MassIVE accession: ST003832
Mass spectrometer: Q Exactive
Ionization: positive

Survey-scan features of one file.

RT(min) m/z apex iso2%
7.93 350.101 7.1e4 -
7.93 488.141 6.2e4 -
7.96 116.104 1.1e5 -
7.96 255.008 7.1e4 -
7.96 103.955 4.1e4 -
7.98 116.066 2.4e5 -
7.98 116.067 1.9e5 -
7.98 117.068 1.7e5 -
7.98 106.086 1.7e5 -
7.98 170.118 6.6e4 -
7.98 193.083 5.3e4 -
7.98 470.040 4.6e4 -
7.98 236.998 4.3e4 -
7.98 208.154 3.9e4 -
7.98 377.118 3.9e4 -
8.01 163.108 1.1e5 -
8.01 116.038 1.0e5 -
8.01 198.089 8.0e4 -
8.01 355.233 4.5e4 -
8.03 167.052 1.2e5 -
8.03 218.987 8.0e4 -
8.03 188.035 7.0e4 -
8.03 275.073 5.8e4 -
8.03 377.140 4.9e4 -
8.03 306.129 4.7e4 -
8.03 452.321 4.3e4 -
8.06 230.186 1.6e5 -
8.06 172.059 1.0e5 -
8.06 161.056 9.4e4 -
8.06 171.070 9.3e4 -
8.06 156.039 8.6e4 -
8.06 172.073 8.1e4 -
8.06 312.996 7.7e4 -
8.06 575.967 5.8e4 -
8.06 231.144 4.5e4 -
8.06 246.181 4.3e4 -
8.06 169.061 4.0e4 -
8.06 183.038 3.9e4 -
8.08 74.023 1.7e5 -
8.08 153.040 6.5e4 -
8.08 832.111 5.0e4 -
8.08 147.022 4.2e4 -
8.08 233.113 4.0e4 -
8.08 129.139 3.9e4 -
8.08 160.133 3.8e4 -
8.10 442.978 3.0e5 -
8.10 279.046 1.4e5 -
8.10 173.066 1.4e5 -
8.10 174.071 1.2e5 -
8.10 166.061 1.2e5 -
8.10 592.994 1.1e5 -
8.10 167.053 1.0e5 -
8.10 107.065 7.8e4 -
8.10 75.026 6.7e4 -
8.10 383.153 5.9e4 -
8.10 147.055 5.1e4 -
8.10 418.977 5.0e4 -
8.10 246.022 4.7e4 -
8.10 249.121 4.6e4 -
8.10 237.196 4.4e4 -
8.10 392.059 4.3e4 -
8.10 457.303 4.2e4 -
8.10 401.951 3.9e4 -
8.10 449.337 3.8e4 -
8.13 810.132 5.1e5 29
8.13 245.126 2.5e5 -
8.13 77.027 1.7e5 -
8.13 130.159 1.2e5 -
8.13 164.067 9.5e4 -
8.13 78.036 7.9e4 -
8.13 244.129 7.8e4 -
8.13 271.151 6.6e4 -
8.13 255.107 6.4e4 -
8.13 173.073 6.4e4 -
8.13 301.053 5.3e4 -
8.13 284.196 5.2e4 -
8.13 228.099 4.9e4 -
8.13 261.108 4.6e4 -
8.13 173.059 4.3e4 -
8.13 159.077 4.2e4 -
8.13 197.044 3.8e4 -
8.13 400.243 3.8e4 -
8.15 376.085 4.5e5 -
8.15 414.104 1.5e5 -
8.15 224.128 1.4e5 -
8.15 229.043 1.2e5 -
8.15 272.134 8.1e4 -
8.15 418.076 7.8e4 -
8.15 406.131 7.7e4 -
8.15 225.048 6.9e4 -
8.15 364.123 4.9e4 -
8.15 224.113 4.6e4 -
8.15 177.160 4.5e4 -
8.15 163.075 4.3e4 -
8.15 129.077 4.2e4 -
8.18 331.044 8.4e4 -
8.18 177.088 7.3e4 -
8.18 144.096 4.9e4 -
8.18 746.604 4.1e4 -
8.20 167.045 3.8e5 -
